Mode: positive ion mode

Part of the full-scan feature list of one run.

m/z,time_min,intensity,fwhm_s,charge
511.246,11.60,6.1e1,4,-
533.351,11.60,3.7e1,10,-
620.282,11.60,1.7e1,4,-
581.293,11.61,2.6e1,2,-
543.281,11.62,4.3e1,4,-
287.632,11.62,2.1e1,4,-
288.629,11.63,1.7e1,3,-
580.285,11.64,5.9e1,18,-
331.281,11.64,1.7e1,3,-
141.962,11.64,3.9e1,15,-
111.518,11.64,2.2e1,6,-
286.125,11.64,1.7e1,7,-
632.208,11.64,1.5e1,8,-
620.288,11.67,2.2e1,3,-
598.314,11.68,3.3e1,7,-
128.952,11.69,3.2e1,23,-
243.215,11.69,2.1e1,3,-
112.517,11.69,1.9e1,5,-
115.968,11.70,2.3e1,7,-
184.985,11.70,2.1e1,4,-
544.274,11.74,1.6e1,7,-
280.241,11.75,4.5e1,4,-
139.990,11.75,5.2e1,19,-
184.988,11.75,3.5e1,23,-
335.155,11.75,2.2e1,9,-
280.235,11.76,5.8e1,6,-
677.362,11.76,2.2e1,5,-
338.276,11.77,3.0e1,7,-
141.960,11.78,4.6e1,5,-
619.291,11.78,3.8e1,4,1
313.275,11.78,1.8e1,6,-
651.225,11.78,1.5e1,6,-
478.298,11.79,2.4e1,10,-
653.222,11.79,1.9e1,5,-
1103.570,11.79,1.4e1,7,1
454.292,11.80,4.2e1,7,-
143.962,11.80,2.5e1,14,-
115.964,11.80,1.8e1,5,-
598.306,11.80,1.6e1,5,-
158.963,11.81,5.5e1,39,-
1103.570,11.81,1.4e1,7,1
112.518,11.84,1.9e1,4,-
130.969,11.84,1.6e1,13,-
529.250,11.85,5.1e1,3,-
471.251,11.86,6.8e1,13,-
524.288,11.86,2.6e1,8,-
128.958,11.86,1.8e1,3,-
113.015,11.87,1.6e1,16,-
529.258,11.88,4.5e1,8,1
560.191,11.88,1.9e1,6,-
165.993,11.89,1.6e1,3,-
337.271,11.90,1.8e1,3,-
141.962,11.92,4.5e1,17,-
112.516,11.92,1.9e1,22,-
507.270,11.92,6.3e1,9,-
433.240,11.92,5.0e1,6,1
261.221,11.92,2.2e1,10,-
533.366,11.94,1.7e1,9,-
243.890,11.95,1.5e1,5,-
115.963,11.96,2.4e1,12,-
143.964,11.96,2.2e1,8,-
139.988,11.97,4.5e1,9,-
528.411,11.97,2.0e1,3,-
356.154,11.97,1.6e1,5,-
186.969,11.98,3.1e1,9,-
433.235,11.99,5.1e1,15,-
507.267,11.99,3.8e1,6,-
484.386,11.99,3.3e1,5,-
455.220,11.99,3.2e1,7,-
139.991,12.00,4.4e1,7,-
415.222,12.00,2.2e1,10,-
261.226,12.00,2.1e1,7,-
336.268,12.01,5.6e1,6,-
128.953,12.01,2.2e1,17,-
440.364,12.02,2.8e1,8,-
415.300,12.02,1.7e1,5,-
678.365,12.02,1.6e1,4,-
445.315,12.03,6.4e1,6,-
677.382,12.03,3.9e1,3,-
158.968,12.03,3.7e1,5,-
366.322,12.03,2.6e1,6,-
331.287,12.03,2.0e1,9,-
115.967,12.04,2.6e1,19,-
169.981,12.04,1.8e1,4,-
358.263,12.04,1.5e1,4,-
143.960,12.05,2.7e1,14,-
423.333,12.05,2.1e1,6,-
678.378,12.06,1.6e1,5,-
380.335,12.07,3.9e1,11,-
140.999,12.07,2.3e1,9,-
489.352,12.09,2.2e1,5,-
184.990,12.11,3.4e1,5,-
424.361,12.11,2.2e1,5,-
337.285,12.11,1.5e1,4,-
580.303,12.12,3.2e1,4,-
436.288,12.12,3.1e1,5,-
117.963,12.13,1.5e1,7,-
297.148,12.14,1.8e1,4,-
597.299,12.15,4.5e1,11,-
436.280,12.15,2.3e1,7,-
297.141,12.16,2.4e1,8,-
651.216,12.16,1.5e1,4,-
335.265,12.17,6.4e1,4,-
277.183,12.17,5.9e1,5,-
518.323,12.17,5.5e1,11,1
337.279,12.17,2.4e1,8,-
161.097,12.17,1.6e1,5,-
480.314,12.18,3.4e1,10,-
596.263,12.18,1.4e1,6,-
158.961,12.19,4.7e1,5,-
513.298,12.19,2.3e1,5,-
620.270,12.19,1.4e1,5,-
115.965,12.21,2.6e1,12,-
223.991,12.21,1.6e1,6,-
139.991,12.23,5.5e1,9,-
580.307,12.23,3.3e1,4,1
433.243,12.23,3.1e1,4,-
262.142,12.23,1.5e1,3,-
156.988,12.23,1.4e1,10,-
128.951,12.24,2.5e1,6,-
240.095,12.24,1.8e1,6,-
241.883,12.24,1.6e1,4,-
544.337,12.24,1.9e1,7,-
186.985,12.25,2.1e1,13,-
544.349,12.25,1.9e1,4,-
597.307,12.26,2.7e1,5,-
154.968,12.26,2.4e1,6,-
455.219,12.26,2.3e1,9,-
100.012,12.28,2.0e1,5,-
145.956,12.30,1.9e1,10,-
182.969,12.31,3.6e1,8,-
158.965,12.32,4.4e1,13,-
186.959,12.33,2.6e1,9,-
223.992,12.33,1.8e1,7,-
335.260,12.34,6.9e1,13,-
357.304,12.34,1.7e1,5,-
141.959,12.36,4.7e1,8,-
125.967,12.37,1.6e1,4,-
703.389,12.39,2.0e1,6,1
130.968,12.41,1.5e1,2,-
154.970,12.44,2.3e1,2,-
143.964,12.46,3.1e1,6,-
243.888,12.46,1.7e1,5,-
433.236,12.47,2.1e1,11,-
184.989,12.48,3.5e1,4,-
335.259,12.49,4.8e1,5,-
481.317,12.51,2.1e1,3,-
141.959,12.52,4.4e1,13,-
140.996,12.52,2.9e1,8,-
165.989,12.54,2.0e1,15,-
137.968,12.57,1.5e1,6,-
355.284,12.57,1.5e1,9,-
433.243,12.58,1.6e1,8,-
154.969,12.59,1.7e1,6,-
149.026,12.60,3.4e1,8,-
156.995,12.60,1.4e1,3,-
301.142,12.62,3.3e1,9,-
130.968,12.62,1.6e1,3,-
517.366,12.65,1.6e1,4,-
186.974,12.66,3.1e1,3,-
137.969,12.66,1.6e1,6,-
165.990,12.68,2.0e1,3,-
473.341,12.68,1.7e1,3,-
130.970,12.68,1.6e1,13,-
158.961,12.70,4.0e1,3,-
184.989,12.72,5.5e1,27,-
145.959,12.72,1.8e1,8,-
139.990,12.73,6.4e1,50,-
111.520,12.73,3.8e1,52,-
158.964,12.74,4.3e1,9,-
622.379,12.74,1.5e1,3,-
115.969,12.74,2.7e1,8,-
335.260,12.74,2.5e1,3,-
140.997,12.74,2.3e1,13,-
473.355,12.75,1.8e1,11,-
588.361,12.75,1.7e1,6,-
143.962,12.79,4.1e1,42,-
137.965,12.79,2.0e1,8,-
182.968,12.80,3.5e1,2,-
241.883,12.80,2.6e1,5,-
223.995,12.80,1.9e1,5,-
113.016,12.83,2.7e1,26,-
100.011,12.84,1.9e1,3,-
243.884,12.84,1.8e1,4,-
141.957,12.85,4.4e1,4,-
223.988,12.88,2.3e1,6,-
165.987,12.88,1.7e1,4,-
154.995,12.89,1.7e1,3,-
604.205,12.89,1.5e1,5,-
529.261,12.89,1.5e1,6,-
182.972,12.90,3.9e1,6,-
112.520,12.90,2.5e1,10,-
489.261,12.90,2.5e1,3,-
145.958,12.90,2.2e1,16,-
491.273,12.91,4.7e1,3,1
510.301,12.91,2.3e1,5,-
565.207,12.93,3.8e1,7,-
339.289,12.93,1.6e1,3,-
491.280,12.95,4.2e1,11,-
158.967,12.96,3.0e1,6,-
